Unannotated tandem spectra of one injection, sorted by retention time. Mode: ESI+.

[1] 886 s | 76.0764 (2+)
58.0660(100)
58.5445(1)
65.5406(1)
65.5941(1)
65.6869(1)
70.9953(1)
71.0324(1)
71.1004(1)
71.1407(1)
73.9589(1)
74.0500(2)
74.1357(1)
74.1614(1)
74.1660(1)
76.0765(10)
77.7453(1)
77.9403(1)
80.6809(1)
80.6858(1)
84.2299(1)
86.3594(1)
88.1469(1)

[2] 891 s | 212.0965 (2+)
70.0659(13)
98.0606(7)
122.0967(2)
125.0713(7)
167.1182(4)
195.1131(100)
212.0952(5)

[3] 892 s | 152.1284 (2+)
59.0501(100)
73.0656(11)
73.8050(2)
73.8282(2)
77.0026(2)
77.0285(3)
80.2872(2)
80.3599(2)
80.3866(3)
83.6363(2)
86.3633(2)
87.8084(3)
87.8292(2)
88.0156(3)
88.1066(2)
89.0604(4)
107.8774(3)
117.0915(13)
132.7331(2)
134.0606(4)
135.1019(14)
154.8098(3)

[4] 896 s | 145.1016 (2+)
60.0452(5)
69.0707(12)
72.0452(12)
72.0817(6)
86.0971(100)
128.1072(76)

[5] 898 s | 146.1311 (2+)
60.0452(6)
61.0486(2)
69.0706(6)
70.0741(12)
72.0452(11)
72.0817(2)
73.0485(7)
73.0851(3)
86.0971(46)
87.1004(89)
128.1077(5)
129.1108(100)

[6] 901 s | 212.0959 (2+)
70.0659(16)
98.0606(10)
122.0969(3)
125.0711(9)
154.0742(1)
167.1182(5)
195.1131(100)
212.0955(10)

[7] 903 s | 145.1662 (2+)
60.0453(5)
69.0706(12)
72.0452(11)
72.0815(1)
74.2803(1)
80.8806(1)
84.5162(1)
86.0971(100)
88.4026(1)
128.1072(64)

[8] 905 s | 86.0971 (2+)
58.9338(1)
69.0707(11)
73.9176(1)
73.9412(1)
74.0429(1)
77.1783(1)
77.9397(1)
80.5071(1)
80.7552(1)
84.2514(1)
86.0971(100)
96.2235(1)
97.2865(1)

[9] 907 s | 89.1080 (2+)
72.0452(2)
72.0816(100)

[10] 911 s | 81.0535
54.0429(1)
58.9340(1)
81.0535(100)

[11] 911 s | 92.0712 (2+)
54.1281(4)
56.0504(72)
58.9369(5)
65.1681(5)
70.5994(4)
70.6138(5)
70.6554(6)
70.6968(5)
73.5877(5)
73.6323(5)
74.0609(95)
76.7073(4)
76.7969(4)
77.9432(4)
80.1071(4)
80.1322(5)
80.1489(5)
80.1681(5)
80.1747(4)
83.7265(4)
92.0713(100)
100.8557(5)

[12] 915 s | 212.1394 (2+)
70.0659(16)
98.0606(9)
122.0966(2)
125.0712(8)
167.1180(4)
195.1130(100)
212.1394(32)

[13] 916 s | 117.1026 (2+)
58.0660(5)
58.9356(1)
59.0500(5)
72.0453(7)
77.9415(1)
79.9275(1)
91.3737(1)
100.0762(100)
117.1025(3)

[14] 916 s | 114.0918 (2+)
55.0551(2)
67.8576(1)
69.0706(5)
70.6519(1)
72.0452(2)
72.0815(2)
73.5745(1)
73.6217(1)
73.6263(1)
73.6451(1)
76.8131(1)
79.0550(8)
80.1292(1)
80.1629(1)
80.1686(1)
86.0607(1)
86.3644(1)
87.6168(1)
96.0813(5)
106.0590(1)
107.8806(1)
114.0918(100)

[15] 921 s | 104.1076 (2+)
52.4068(1)
58.0660(4)
60.0817(22)
64.4136(1)
66.2579(1)
68.0958(1)
70.9016(1)
70.9235(1)
71.0021(1)
73.8845(1)
73.9079(1)
73.9711(1)
73.9756(1)
77.1393(1)
77.2935(1)
80.6933(1)
80.8170(1)
86.0976(1)
87.0448(1)
87.1008(1)
104.1075(100)
107.8731(1)

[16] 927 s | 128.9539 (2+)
58.9402(2)
62.9825(20)
70.6792(3)
73.6540(3)
73.6585(3)
73.6847(3)
73.7069(3)
76.8259(3)
76.8532(3)
76.8776(3)
80.2014(3)
80.2205(3)
80.2310(4)
83.8362(3)
83.8640(3)
87.6288(2)
87.6905(2)
100.2888(3)
100.9174(3)
128.9536(100)
132.1991(3)
138.5786(2)

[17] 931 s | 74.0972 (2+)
56.0505(3)
64.4209(1)
65.5390(1)
65.5595(1)
65.5634(1)
68.2104(1)
70.9570(1)
71.0017(1)
71.0249(1)
71.0405(1)
74.0972(100)
77.0236(1)
77.9494(1)
80.5942(1)
80.7081(1)
84.0147(1)
86.3733(1)
87.9045(1)
88.0938(1)

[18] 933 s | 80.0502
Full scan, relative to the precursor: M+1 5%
53.0395(1)
80.0503(100)

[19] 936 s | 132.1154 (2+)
56.0586(2)
60.0454(2)
61.0489(1)
72.0453(7)
72.0816(23)
73.0485(5)
73.0849(39)
86.0974(2)
114.0917(8)
115.0952(100)

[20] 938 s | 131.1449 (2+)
55.0552(2)
60.0454(2)
72.0452(11)
72.0816(62)
114.0918(100)

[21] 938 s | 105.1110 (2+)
59.0692(1)
60.0816(8)
61.0850(11)
76.3649(1)
76.3705(1)
76.3755(1)
76.4384(1)
77.7649(1)
79.7244(1)
79.7304(1)
79.7531(1)
79.7980(1)
79.8047(1)
83.3513(1)
83.3912(1)
83.4108(1)
87.1383(1)
87.1717(1)
87.2230(1)
95.6302(1)
96.2284(1)
105.1109(100)

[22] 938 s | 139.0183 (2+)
56.9656(100)
58.9384(18)
61.3772(14)
68.9215(16)
73.0064(15)
73.0208(21)
75.9951(15)
76.0563(15)
76.1600(16)
77.7902(15)
79.5058(23)
79.5106(18)
79.5771(19)
79.5831(17)
83.0915(16)
83.1964(14)
86.9001(21)
95.3700(18)
104.7032(17)
107.8859(18)
111.4828(14)
122.0691(26)

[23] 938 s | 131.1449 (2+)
55.0551(2)
60.0453(3)
72.0452(11)
72.0816(58)
114.0917(100)

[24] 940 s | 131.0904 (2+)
55.0552(2)
60.0454(2)
72.0452(11)
72.0816(49)
114.0917(100)

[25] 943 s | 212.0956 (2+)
58.0660(4)
70.0659(20)
72.0815(3)
90.0917(2)
98.0606(10)
122.0970(3)
123.0114(2)
125.0712(9)
154.0738(1)
167.1180(4)
195.1130(100)
212.0952(73)

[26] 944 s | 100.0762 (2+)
55.0550(1)
56.0504(8)
58.0660(2)
72.0451(5)
72.0816(1)
82.0659(2)
83.0862(1)
100.0762(100)

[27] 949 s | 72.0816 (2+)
55.0552(1)
72.0816(100)

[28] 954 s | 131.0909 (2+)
55.0551(3)
60.0452(3)
72.0452(11)
72.0816(62)
114.0917(100)

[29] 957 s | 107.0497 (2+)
53.0395(4)
58.9320(1)
71.0223(1)
71.0437(1)
73.9908(1)
74.0070(1)
74.0295(1)
74.0352(1)
74.0725(1)
74.0776(1)
77.0394(3)
77.2137(1)
77.9376(1)
79.0550(6)
80.5821(1)
80.6076(1)
84.2251(1)
84.2823(1)
88.0968(1)
95.0498(8)
105.0453(6)
107.0496(100)

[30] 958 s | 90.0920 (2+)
55.0551(52)
57.0581(2)
65.5984(3)
65.6081(2)
68.2603(3)
71.0281(3)
71.0761(3)
71.0813(2)
71.1070(2)
72.0816(100)
73.0656(15)
73.0849(29)
74.0186(3)
74.0580(3)
74.0697(2)
77.2519(3)
77.2625(3)
80.6485(3)
84.2749(3)
90.0921(22)
96.7439(3)
96.7513(2)

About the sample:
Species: Homo sapiens
Acquired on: Thermo Q Exactive HF hybrid Orbitrap
Preparation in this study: Stool polar metabolite extraction at 10 mg/mL; HILIC (SeQuant ZIC-pHILIC) LC-MS/MS on Thermo Q Exactive HF with data-dependent acquisition.
Time: infancy
Material: feces
Clinical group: not peanut allergic (tolerant)
This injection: chromatography: HILIC; SeQuant ZIC-pHILIC (150 x 2.1 mm,5um); allergic infant: Tolerant infant
Title: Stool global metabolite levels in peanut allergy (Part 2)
